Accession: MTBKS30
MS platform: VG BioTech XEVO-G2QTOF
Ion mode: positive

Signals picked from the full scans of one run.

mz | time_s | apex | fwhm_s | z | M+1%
123.081 | 356 | 6.2e1 | 6 | - | -
471.265 | 375 | 6.1e1 | 3 | - | -
169.085 | 376 | 8.3e1 | 3 | - | -
405.274 | 403 | 5.2e1 | 5 | - | -
469.256 | 413 | 3.4e2 | 4 | - | -
169.087 | 413 | 2.2e2 | 4 | - | -
265.158 | 413 | 1.6e2 | 5 | - | -
435.251 | 429 | 2.9e1 | 6 | - | -
518.320 | 512 | 1.2e2 | 3 | - | -
184.077 | 512 | 1.9e2 | 3 | - | -
518.333 | 512 | 1.6e2 | 4 | - | -
184.076 | 548 | 2.1e2 | 3 | - | -
143.957 | 644 | 4.3e1 | 6 | - | -
224.167 | 653 | 1.5e2 | 6 | - | -
83.085 | 656 | 3.6e1 | 5 | - | -
124.111 | 673 | 3.0e2 | 2 | - | -
224.163 | 687 | 6.0e2 | 3 | - | -
141.958 | 687 | 2.2e2 | 3 | - | -
124.111 | 687 | 1.7e2 | 3 | - | -
97.967 | 687 | 2.9e1 | 3 | - | -
97.965 | 710 | 5.8e1 | 6 | - | -
141.958 | 743 | 1.3e2 | 5 | - | -
141.962 | 750 | 7.7e1 | 9 | - | -
182.188 | 755 | 4.0e1 | 10 | - | -
142.120 | 756 | 6.1e1 | 9 | - | -
141.958 | 757 | 1.0e2 | 10 | - | -
99.970 | 770 | 3.5e1 | 5 | - | -
97.966 | 802 | 1.3e2 | 7 | - | -
141.958 | 804 | 6.7e1 | 7 | - | -
97.968 | 816 | 1.8e2 | 5 | - | -
141.957 | 818 | 5.9e1 | 6 | - | -
97.972 | 822 | 1.0e2 | 6 | - | -
97.967 | 822 | 1.4e2 | 8 | - | -
141.957 | 833 | 8.9e1 | 7 | - | -
97.968 | 839 | 2.3e2 | 5 | - | -
141.961 | 842 | 9.3e1 | 1 | - | -
100.931 | 844 | 6.1e1 | 3 | - | -
97.968 | 853 | 7.5e1 | 4 | - | -
141.958 | 857 | 6.6e1 | 5 | - | -
97.969 | 862 | 1.0e2 | 6 | - | -
97.966 | 865 | 8.4e1 | 5 | - | -
141.961 | 865 | 5.4e1 | 4 | - | -
141.956 | 871 | 9.2e1 | 5 | - | -
97.972 | 875 | 6.2e1 | 2 | - | -
97.968 | 881 | 2.2e2 | 5 | - | -
141.959 | 887 | 4.4e1 | 5 | - | -
141.959 | 890 | 3.6e1 | 4 | - | -
97.972 | 890 | 5.0e1 | 3 | - | -
97.972 | 895 | 5.1e1 | 3 | - | -
